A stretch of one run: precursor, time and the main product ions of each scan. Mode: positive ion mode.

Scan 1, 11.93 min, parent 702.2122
| m/z | rel. int. |
|---|---|
| 147.065 | 4 |
| 149.045 | 12 |
| 207.033 | 7 |
| 223.064 | 31 |
| 225.043 | 7 |
| 267.000 | 16 |
| 281.051 | 32 |
| 285.009 | 17 |
| 299.062 | 14 |
| 341.018 | 42 |
| 355.070 | 100 |
| 359.028 | 20 |
| 371.097 | 3 |
| 429.088 | 14 |

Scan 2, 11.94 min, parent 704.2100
| m/z | rel. int. |
|---|---|
| 223.078 | 13 |
| 224.099 | 4 |
| 225.033 | 5 |
| 281.069 | 5 |
| 282.755 | 5 |
| 297.065 | 8 |
| 298.138 | 6 |
| 299.121 | 5 |
| 315.146 | 6 |
| 355.054 | 7 |
| 356.051 | 3 |
| 357.143 | 10 |
| 371.130 | 16 |
| 372.072 | 15 |
| 373.045 | 30 |
| 429.171 | 14 |
| 430.121 | 11 |
| 431.171 | 29 |
| 445.153 | 23 |
| 446.142 | 17 |
| 447.081 | 56 |
| 521.189 | 8 |
| 652.438 | 4 |
| 653.214 | 10 |
| 667.773 | 10 |
| 669.034 | 100 |
| 687.264 | 4 |

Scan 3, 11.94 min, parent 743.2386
| m/z | rel. int. |
|---|---|
| 184.179 | 12 |
| 342.422 | 9 |
| 346.198 | 9 |
| 353.141 | 8 |
| 413.248 | 11 |
| 435.151 | 12 |
| 459.305 | 23 |
| 521.082 | 13 |
| 522.063 | 14 |
| 524.171 | 9 |
| 593.137 | 18 |
| 617.422 | 10 |
| 631.567 | 12 |
| 645.330 | 14 |
| 658.638 | 53 |
| 663.106 | 9 |
| 675.411 | 100 |
| 682.681 | 27 |
| 683.496 | 9 |
| 684.555 | 75 |
| 685.770 | 15 |
| 686.981 | 17 |
| 687.642 | 34 |
| 696.192 | 11 |
| 698.484 | 10 |
| 711.665 | 9 |
| 724.869 | 8 |
| 725.744 | 48 |

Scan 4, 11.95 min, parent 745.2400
| m/z | rel. int. |
|---|---|
| 184.018 | 13 |
| 300.821 | 10 |
| 369.169 | 32 |
| 375.130 | 29 |
| 376.116 | 37 |
| 405.432 | 14 |
| 448.995 | 31 |
| 471.167 | 13 |
| 477.031 | 13 |
| 498.099 | 8 |
| 523.049 | 11 |
| 525.641 | 11 |
| 559.527 | 15 |
| 561.565 | 9 |
| 629.050 | 14 |
| 660.133 | 25 |
| 661.242 | 13 |
| 663.173 | 9 |
| 676.315 | 12 |
| 684.608 | 21 |
| 685.469 | 18 |
| 686.600 | 37 |
| 689.317 | 100 |
| 709.259 | 49 |
| 713.156 | 14 |
| 727.540 | 65 |
| 728.575 | 12 |
| 729.408 | 11 |

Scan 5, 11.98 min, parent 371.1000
| m/z | rel. int. |
|---|---|
| 101.059 | 5 |
| 111.044 | 14 |
| 129.055 | 18 |
| 147.065 | 4 |
| 266.999 | 48 |
| 281.051 | 5 |
| 285.010 | 47 |
| 355.070 | 100 |

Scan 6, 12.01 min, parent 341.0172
| m/z | rel. int. |
|---|---|
| 109.057 | 7 |
| 281.189 | 3 |
| 285.226 | 22 |
| 323.322 | 10 |
| 325.031 | 100 |
| 326.004 | 33 |
| 327.032 | 4 |

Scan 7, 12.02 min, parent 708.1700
| m/z | rel. int. |
|---|---|
| 673.096 | 100 |

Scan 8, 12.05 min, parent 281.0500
| m/z | rel. int. |
|---|---|
| 104.991 | 5 |
| 135.979 | 4 |
| 149.151 | 5 |
| 150.088 | 24 |
| 151.052 | 11 |
| 163.214 | 5 |
| 166.998 | 11 |
| 167.881 | 25 |
| 170.145 | 17 |
| 189.073 | 4 |
| 205.120 | 20 |
| 206.179 | 23 |
| 207.074 | 100 |
| 207.852 | 12 |
| 220.913 | 11 |
| 239.197 | 6 |
| 245.162 | 8 |
| 246.230 | 9 |
| 255.190 | 14 |
| 267.036 | 47 |

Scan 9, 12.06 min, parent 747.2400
| m/z | rel. int. |
|---|---|
| 301.171 | 23 |
| 374.938 | 56 |
| 385.447 | 30 |
| 396.369 | 33 |
| 450.076 | 69 |
| 468.171 | 20 |
| 469.138 | 30 |
| 519.353 | 19 |
| 524.756 | 51 |
| 558.201 | 27 |
| 559.264 | 23 |
| 577.184 | 26 |
| 643.150 | 24 |
| 661.773 | 21 |
| 664.826 | 29 |
| 675.555 | 32 |
| 679.967 | 27 |
| 683.530 | 19 |
| 684.214 | 21 |
| 686.866 | 38 |
| 687.497 | 27 |
| 690.044 | 25 |
| 691.568 | 37 |
| 703.589 | 37 |
| 704.464 | 47 |
| 728.516 | 49 |
| 729.618 | 100 |
| 730.531 | 20 |

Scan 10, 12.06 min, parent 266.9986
| m/z | rel. int. |
|---|---|
| 129.073 | 1 |
| 145.104 | 1 |
| 250.968 | 6 |
| 266.999 | 100 |

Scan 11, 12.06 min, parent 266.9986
| m/z | rel. int. |
|---|---|
| 80.915 | 6 |
| 93.031 | 5 |
| 104.034 | 6 |
| 111.032 | 15 |
| 139.070 | 8 |
| 145.151 | 4 |
| 146.943 | 4 |
| 154.081 | 14 |
| 159.100 | 6 |
| 169.178 | 12 |
| 173.102 | 5 |
| 175.099 | 13 |
| 176.116 | 63 |
| 177.091 | 30 |
| 191.175 | 17 |
| 199.194 | 8 |
| 203.152 | 22 |
| 205.180 | 5 |
| 207.118 | 19 |
| 208.903 | 5 |
| 221.025 | 4 |
| 231.273 | 8 |
| 231.932 | 5 |
| 239.245 | 26 |
| 241.026 | 4 |
| 249.279 | 100 |
| 252.103 | 4 |
| 256.130 | 8 |

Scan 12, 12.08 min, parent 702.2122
| m/z | rel. int. |
|---|---|
| 122.012 | 4 |
| 149.045 | 11 |
| 207.033 | 6 |
| 223.064 | 29 |
| 266.998 | 18 |
| 274.139 | 4 |
| 281.051 | 33 |
| 285.010 | 19 |
| 286.273 | 4 |
| 299.062 | 14 |
| 341.018 | 43 |
| 355.070 | 100 |
| 359.028 | 21 |
| 405.417 | 4 |
| 429.089 | 12 |
| 639.085 | 4 |

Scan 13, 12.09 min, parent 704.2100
| m/z | rel. int. |
|---|---|
| 207.055 | 7 |
| 223.095 | 17 |
| 224.028 | 5 |
| 225.043 | 8 |
| 281.225 | 4 |
| 283.037 | 5 |
| 297.042 | 13 |
| 299.171 | 6 |
| 314.970 | 4 |
| 316.090 | 5 |
| 355.129 | 10 |
| 356.242 | 6 |
| 357.080 | 13 |
| 371.128 | 26 |
| 372.173 | 17 |
| 373.122 | 36 |
| 429.214 | 19 |
| 430.162 | 13 |
| 431.147 | 45 |
| 445.061 | 29 |
| 446.073 | 22 |
| 447.106 | 78 |
| 464.059 | 5 |
| 521.242 | 8 |
| 653.202 | 10 |
| 668.331 | 24 |
| 669.132 | 100 |
| 687.146 | 5 |

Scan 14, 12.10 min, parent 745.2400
| m/z | rel. int. |
|---|---|
| 184.179 | 11 |
| 374.906 | 33 |
| 449.058 | 19 |
| 515.423 | 59 |
| 521.137 | 23 |
| 527.152 | 33 |
| 535.463 | 27 |
| 618.995 | 13 |
| 642.193 | 10 |
| 644.599 | 12 |
| 660.025 | 69 |
| 661.230 | 10 |
| 681.789 | 100 |
| 687.232 | 27 |
| 707.550 | 11 |
| 710.033 | 16 |
| 719.159 | 37 |
| 725.598 | 14 |
| 726.555 | 64 |
| 727.792 | 63 |

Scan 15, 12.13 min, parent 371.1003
| m/z | rel. int. |
|---|---|
| 111.044 | 4 |
| 129.055 | 4 |
| 149.044 | 7 |
| 241.063 | 6 |
| 266.999 | 100 |
| 268.979 | 6 |
| 281.050 | 13 |
| 285.009 | 91 |
| 299.064 | 6 |
| 339.041 | 3 |
| 355.070 | 95 |

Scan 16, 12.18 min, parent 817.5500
| m/z | rel. int. |
|---|---|
| 219.122 | 8 |
| 576.214 | 73 |
| 632.242 | 100 |
| 688.355 | 20 |

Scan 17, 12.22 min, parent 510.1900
| m/z | rel. int. |
|---|---|
| 237.076 | 17 |
| 238.051 | 6 |
| 239.039 | 13 |
| 460.534 | 7 |
| 461.163 | 100 |

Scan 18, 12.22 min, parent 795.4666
| m/z | rel. int. |
|---|---|
| 127.016 | 9 |
| 227.068 | 26 |
| 245.094 | 11 |
| 281.249 | 11 |
| 301.160 | 3 |
| 311.258 | 45 |
| 401.208 | 27 |
| 437.266 | 100 |
| 527.212 | 7 |
| 611.407 | 90 |

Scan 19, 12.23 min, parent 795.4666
| m/z | rel. int. |
|---|---|
| 437.296 | 18 |
| 611.444 | 17 |
| 737.428 | 100 |

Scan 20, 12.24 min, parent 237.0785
| m/z | rel. int. |
|---|---|
| 55.969 | 3 |
| 74.077 | 3 |
| 83.110 | 5 |
| 94.125 | 5 |
| 104.054 | 68 |
| 105.070 | 14 |
| 123.127 | 6 |
| 138.159 | 10 |
| 140.078 | 6 |
| 159.184 | 8 |
| 163.204 | 5 |
| 171.110 | 15 |
| 172.152 | 5 |
| 177.030 | 8 |
| 180.234 | 10 |
| 181.087 | 4 |
| 183.136 | 5 |
| 189.153 | 3 |
| 195.033 | 6 |
| 195.932 | 7 |
| 198.941 | 4 |
| 201.763 | 5 |
| 209.166 | 4 |
| 218.016 | 5 |
| 219.186 | 100 |

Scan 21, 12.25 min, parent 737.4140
| m/z | rel. int. |
|---|---|
| 127.015 | 42 |
| 189.031 | 12 |
| 197.057 | 5 |
| 227.068 | 64 |
| 241.063 | 5 |
| 245.094 | 42 |
| 281.247 | 25 |
| 301.156 | 5 |
| 311.258 | 88 |
| 401.209 | 50 |
| 437.266 | 100 |
| 527.217 | 4 |
| 611.407 | 88 |

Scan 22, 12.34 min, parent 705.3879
| m/z | rel. int. |
|---|---|
| 165.031 | 5 |
| 195.042 | 72 |
| 405.240 | 100 |
| 439.128 | 54 |
| 495.191 | 35 |

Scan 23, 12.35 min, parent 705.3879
| m/z | rel. int. |
|---|---|
| 405.199 | 100 |
| 495.163 | 18 |
| 649.336 | 17 |

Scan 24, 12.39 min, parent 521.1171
| m/z | rel. int. |
|---|---|
| 207.086 | 6 |
| 223.043 | 46 |
| 225.070 | 4 |
| 281.061 | 100 |
| 283.064 | 4 |
| 297.070 | 41 |
| 299.005 | 42 |
| 461.433 | 3 |
| 502.541 | 7 |
| 503.146 | 50 |
| 504.315 | 5 |
| 505.164 | 4 |

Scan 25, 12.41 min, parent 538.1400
| m/z | rel. int. |
|---|---|
| 281.332 | 8 |
| 283.275 | 3 |
| 447.252 | 5 |
| 452.497 | 3 |
| 453.232 | 5 |
| 478.508 | 7 |
| 479.569 | 7 |
| 480.385 | 12 |
| 502.258 | 5 |
| 505.146 | 4 |
| 519.558 | 9 |
| 520.495 | 23 |
| 521.174 | 100 |

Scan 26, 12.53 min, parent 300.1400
| m/z | rel. int. |
|---|---|
| 108.079 | 7 |
| 114.087 | 3 |
| 131.052 | 5 |
| 132.956 | 8 |
| 171.077 | 11 |
| 180.008 | 14 |
| 199.077 | 6 |
| 203.102 | 7 |
| 210.152 | 3 |
| 215.114 | 17 |
| 216.077 | 6 |
| 217.205 | 48 |
| 240.122 | 14 |
| 241.276 | 39 |
| 243.142 | 12 |
| 254.112 | 8 |
| 258.728 | 14 |
| 264.070 | 14 |
| 265.112 | 9 |
| 279.844 | 8 |
| 282.242 | 70 |
| 283.025 | 100 |
| 283.817 | 28 |
| 286.265 | 8 |

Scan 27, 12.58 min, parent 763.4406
| m/z | rel. int. |
|---|---|
| 195.042 | 16 |
| 368.722 | 4 |
| 405.240 | 100 |
| 439.128 | 31 |
| 495.190 | 45 |
| 521.551 | 3 |
| 649.330 | 4 |
| 705.398 | 7 |
| 763.437 | 69 |

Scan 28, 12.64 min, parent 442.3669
| m/z | rel. int. |
|---|---|
| 122.109 | 8 |
| 141.171 | 4 |
| 176.087 | 5 |
| 219.169 | 6 |
| 257.108 | 9 |
| 306.314 | 7 |
| 309.285 | 4 |
| 310.254 | 3 |
| 313.247 | 53 |
| 316.262 | 3 |
| 327.128 | 3 |
| 330.272 | 5 |
| 341.410 | 3 |
| 357.153 | 64 |
| 358.251 | 7 |
| 369.119 | 100 |
| 369.808 | 4 |
| 382.298 | 13 |
| 383.218 | 9 |
| 384.209 | 14 |
| 385.254 | 28 |
| 386.253 | 3 |
| 399.290 | 4 |
| 406.040 | 12 |
| 424.238 | 22 |
| 425.158 | 27 |
| 426.307 | 3 |
| 433.387 | 5 |

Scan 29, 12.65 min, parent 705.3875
| m/z | rel. int. |
|---|---|
| 165.031 | 4 |
| 195.042 | 69 |
| 405.240 | 100 |
| 439.128 | 54 |
| 495.191 | 34 |

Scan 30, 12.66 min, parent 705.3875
| m/z | rel. int. |
|---|---|
| 405.174 | 100 |
| 405.860 | 4 |
| 495.122 | 17 |
| 649.267 | 18 |

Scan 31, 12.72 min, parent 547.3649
| m/z | rel. int. |
|---|---|
| 210.147 | 22 |
| 227.237 | 6 |
| 237.219 | 19 |
| 311.248 | 6 |
| 413.199 | 5 |
| 427.196 | 5 |
| 429.055 | 6 |
| 461.740 | 9 |
| 476.022 | 3 |
| 484.023 | 5 |
| 487.225 | 13 |
| 488.292 | 4 |
| 489.206 | 15 |
| 503.101 | 4 |
| 505.006 | 4 |
| 511.115 | 12 |
| 515.175 | 3 |
| 529.246 | 76 |
| 530.337 | 100 |
| 538.409 | 5 |

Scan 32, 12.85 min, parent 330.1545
| m/z | rel. int. |
|---|---|
| 129.039 | 7 |
| 130.119 | 9 |
| 131.063 | 5 |
| 145.163 | 31 |
| 148.107 | 7 |
| 183.214 | 6 |
| 186.069 | 100 |
| 189.240 | 6 |
| 204.182 | 5 |
| 207.167 | 43 |
| 211.231 | 9 |
| 212.968 | 5 |
| 215.134 | 6 |
| 238.254 | 6 |
| 241.291 | 6 |
| 244.974 | 13 |
| 258.070 | 14 |
| 268.281 | 39 |
| 270.284 | 69 |
| 271.062 | 10 |
| 272.156 | 35 |
| 273.181 | 8 |
| 285.171 | 5 |
| 290.011 | 8 |
| 294.146 | 10 |
| 311.297 | 22 |
| 312.282 | 63 |
| 313.219 | 20 |

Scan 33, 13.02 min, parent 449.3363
| m/z | rel. int. |
|---|---|
| 141.145 | 21 |
| 142.147 | 31 |
| 169.183 | 19 |
| 206.950 | 10 |
| 219.180 | 8 |
| 289.254 | 9 |
| 290.239 | 32 |
| 291.170 | 20 |
| 307.266 | 10 |
| 308.253 | 10 |
| 309.142 | 17 |
| 363.881 | 20 |
| 364.866 | 16 |
| 385.833 | 8 |
| 389.264 | 34 |
| 390.072 | 10 |
| 390.865 | 18 |
| 392.057 | 19 |
| 393.082 | 15 |
| 403.311 | 12 |
| 408.139 | 12 |
| 413.071 | 24 |
| 414.134 | 8 |
| 421.656 | 7 |
| 431.415 | 87 |
| 433.260 | 15 |
| 440.951 | 17 |
| 449.333 | 100 |

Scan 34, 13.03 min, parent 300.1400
| m/z | rel. int. |
|---|---|
| 74.081 | 7 |
| 108.109 | 7 |
| 124.058 | 6 |
| 128.043 | 10 |
| 142.116 | 6 |
| 145.183 | 12 |
| 179.963 | 6 |
| 188.218 | 13 |
| 199.023 | 5 |
| 200.170 | 16 |
| 240.210 | 55 |
| 241.036 | 33 |
| 243.117 | 22 |
| 244.726 | 7 |
| 254.232 | 36 |
| 259.196 | 21 |
| 264.159 | 27 |
| 270.289 | 7 |
| 272.181 | 11 |
| 282.308 | 71 |
| 283.242 | 100 |
| 283.951 | 4 |

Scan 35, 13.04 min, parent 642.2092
| m/z | rel. int. |
|---|---|
| 149.045 | 4 |
| 221.085 | 4 |
| 223.063 | 13 |
| 237.079 | 43 |
| 266.999 | 18 |
| 281.051 | 22 |
| 285.009 | 15 |
| 299.061 | 10 |
| 341.017 | 23 |
| 355.070 | 100 |
| 359.030 | 6 |
| 371.100 | 5 |
| 429.088 | 7 |

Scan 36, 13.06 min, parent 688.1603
| m/z | rel. int. |
|---|---|
| 116.913 | 4 |
| 133.085 | 6 |
| 147.065 | 13 |
| 149.044 | 20 |
| 213.748 | 3 |
| 221.084 | 10 |
| 223.063 | 31 |
| 281.051 | 33 |
| 299.062 | 11 |
| 326.966 | 14 |
| 341.017 | 14 |
| 344.977 | 9 |
| 355.070 | 19 |
| 359.028 | 11 |
| 400.985 | 100 |
| 415.036 | 55 |
| 418.994 | 12 |
| 460.952 | 21 |
| 475.004 | 16 |
| 489.056 | 25 |
| 514.967 | 4 |
| 528.952 | 3 |
| 585.629 | 3 |
| 631.232 | 4 |

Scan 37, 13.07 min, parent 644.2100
| m/z | rel. int. |
|---|---|
| 147.067 | 5 |
| 149.044 | 4 |
| 221.084 | 7 |
| 223.063 | 15 |
| 225.057 | 5 |
| 237.079 | 47 |
| 238.079 | 13 |
| 239.076 | 24 |
| 266.998 | 13 |
| 267.998 | 5 |
| 268.996 | 10 |
| 281.051 | 22 |
| 282.051 | 9 |
| 283.048 | 16 |
| 285.009 | 14 |
| 286.008 | 4 |
| 287.006 | 11 |
| 299.060 | 10 |
| 300.060 | 5 |
| 301.059 | 7 |
| 341.016 | 11 |
| 342.017 | 5 |
| 343.015 | 17 |
| 355.070 | 63 |
| 356.070 | 38 |
| 357.067 | 100 |
| 361.027 | 9 |
| 431.089 | 7 |

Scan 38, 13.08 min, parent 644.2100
| m/z | rel. int. |
|---|---|
| 223.050 | 8 |
| 225.004 | 5 |
| 355.051 | 11 |
| 356.017 | 8 |
| 357.032 | 18 |
| 371.075 | 14 |
| 372.102 | 11 |
| 373.058 | 28 |
| 445.084 | 6 |
| 446.221 | 6 |
| 447.085 | 18 |
| 578.956 | 6 |
| 594.258 | 12 |
| 595.096 | 100 |
| 609.154 | 16 |

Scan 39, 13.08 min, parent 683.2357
| m/z | rel. int. |
|---|---|
| 107.049 | 14 |
| 147.066 | 10 |
| 148.939 | 4 |
| 149.045 | 18 |
| 150.071 | 4 |
| 159.080 | 31 |
| 169.203 | 4 |
| 170.798 | 4 |
| 177.093 | 4 |
| 189.031 | 10 |
| 204.200 | 4 |
| 207.849 | 3 |
| 245.093 | 40 |
| 253.122 | 5 |
| 264.783 | 4 |
| 281.051 | 8 |
| 334.030 | 5 |
| 400.989 | 5 |
| 460.951 | 14 |
| 461.816 | 4 |
| 480.403 | 5 |
| 589.265 | 4 |
| 594.936 | 100 |
| 611.788 | 4 |

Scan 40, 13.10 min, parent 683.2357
| m/z | rel. int. |
|---|---|
| 245.128 | 5 |
| 300.957 | 4 |
| 461.003 | 5 |
| 594.866 | 18 |
| 597.962 | 5 |
| 625.051 | 8 |
| 627.241 | 100 |
| 665.445 | 4 |

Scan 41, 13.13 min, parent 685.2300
| m/z | rel. int. |
|---|---|
| 223.122 | 14 |
| 293.221 | 13 |
| 327.189 | 17 |
| 337.085 | 32 |
| 411.444 | 13 |
| 430.144 | 18 |
| 440.364 | 14 |
| 463.155 | 25 |
| 467.533 | 47 |
| 468.557 | 63 |
| 532.620 | 13 |
| 563.527 | 13 |
| 586.481 | 13 |
| 596.958 | 27 |
| 603.401 | 22 |
| 624.233 | 14 |
| 625.302 | 45 |
| 627.327 | 32 |
| 628.437 | 33 |
| 629.408 | 56 |
| 649.275 | 21 |
| 656.513 | 20 |
| 658.093 | 12 |
| 661.990 | 23 |
| 667.367 | 100 |
| 668.120 | 91 |
| 668.792 | 17 |
| 677.107 | 15 |

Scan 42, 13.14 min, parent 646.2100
| m/z | rel. int. |
|---|---|
| 224.086 | 3 |
| 225.066 | 5 |
| 356.105 | 3 |
| 357.088 | 8 |
| 358.073 | 8 |
| 359.070 | 7 |
| 371.045 | 4 |
| 372.171 | 4 |
| 373.090 | 16 |
| 374.068 | 11 |
| 375.046 | 14 |
| 447.107 | 8 |
| 448.135 | 4 |
| 449.171 | 10 |
| 581.150 | 4 |
| 595.551 | 3 |
| 597.036 | 100 |
| 611.188 | 13 |

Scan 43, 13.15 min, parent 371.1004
| m/z | rel. int. |
|---|---|
| 149.044 | 6 |
| 266.999 | 93 |
| 268.979 | 3 |
| 281.051 | 13 |
| 285.009 | 89 |
| 299.062 | 5 |
| 339.039 | 4 |
| 355.070 | 100 |

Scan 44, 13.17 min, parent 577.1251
| m/z | rel. int. |
|---|---|
| 95.086 | 4 |
| 147.066 | 31 |
| 149.045 | 53 |
| 221.084 | 100 |
| 225.042 | 5 |
| 239.094 | 18 |
| 266.999 | 22 |
| 281.051 | 62 |
| 285.009 | 25 |
| 299.061 | 26 |
| 326.966 | 14 |
| 344.978 | 10 |
| 355.070 | 60 |
| 400.984 | 60 |
| 415.036 | 16 |
| 418.995 | 12 |

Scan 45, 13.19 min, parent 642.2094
| m/z | rel. int. |
|---|---|
| 188.080 | 3 |
| 207.029 | 5 |
| 221.085 | 5 |
| 223.063 | 17 |
| 237.079 | 44 |
| 266.999 | 11 |
| 281.050 | 23 |
| 285.010 | 10 |
| 299.063 | 8 |
| 341.018 | 19 |
| 341.713 | 4 |
| 344.080 | 3 |
| 355.070 | 100 |
| 359.031 | 6 |
| 371.099 | 7 |
| 429.091 | 6 |
| 509.259 | 4 |
| 636.540 | 3 |

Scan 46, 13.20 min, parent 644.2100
| m/z | rel. int. |
|---|---|
| 223.147 | 9 |
| 224.151 | 5 |
| 225.001 | 5 |
| 355.087 | 7 |
| 355.981 | 5 |
| 357.086 | 23 |
| 371.191 | 16 |
| 372.068 | 13 |
| 373.121 | 29 |
| 445.265 | 7 |
| 446.144 | 5 |
| 447.137 | 23 |
| 593.443 | 4 |
| 595.055 | 100 |
| 609.275 | 16 |

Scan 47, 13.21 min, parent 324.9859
| m/z | rel. int. |
|---|---|
| 309.962 | 1 |
| 324.986 | 100 |

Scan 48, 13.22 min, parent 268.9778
| m/z | rel. int. |
|---|---|
| 251.968 | 2 |
| 252.283 | 1 |
| 252.965 | 3 |
| 253.943 | 1 |
| 268.981 | 100 |

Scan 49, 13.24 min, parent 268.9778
| m/z | rel. int. |
|---|---|
| 99.108 | 3 |
| 123.164 | 5 |
| 137.055 | 9 |
| 149.179 | 4 |
| 163.144 | 9 |
| 170.179 | 3 |
| 183.237 | 4 |
| 189.136 | 8 |
| 191.247 | 8 |
| 193.179 | 6 |
| 195.247 | 10 |
| 199.119 | 10 |
| 209.129 | 10 |
| 211.251 | 13 |
| 215.032 | 4 |
| 233.141 | 13 |
| 251.225 | 100 |
| 254.314 | 4 |

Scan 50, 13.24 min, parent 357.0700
| m/z | rel. int. |
|---|---|
| 266.999 | 20 |
| 267.999 | 35 |
| 268.996 | 40 |
| 283.264 | 2 |
| 285.009 | 21 |
| 286.010 | 33 |
| 287.006 | 40 |
| 339.324 | 2 |
| 340.039 | 2 |
| 341.036 | 3 |
| 357.067 | 100 |

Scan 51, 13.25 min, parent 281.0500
| m/z | rel. int. |
|---|---|
| 82.112 | 4 |
| 149.096 | 6 |
| 151.053 | 5 |
| 153.111 | 6 |
| 204.983 | 14 |
| 205.963 | 46 |
| 207.178 | 100 |
| 210.032 | 11 |
| 221.065 | 12 |
| 223.125 | 8 |
| 235.182 | 20 |
| 237.166 | 4 |
| 239.041 | 4 |
| 245.303 | 24 |
| 262.714 | 6 |
| 264.288 | 11 |
| 265.177 | 12 |
| 267.216 | 9 |

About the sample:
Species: Homo sapiens
Instrument: LTQ Velos ETD
Material: cerebrospinal fluid
Clinical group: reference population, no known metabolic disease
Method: LC-MS/MS lipidomics, positive mode
Title: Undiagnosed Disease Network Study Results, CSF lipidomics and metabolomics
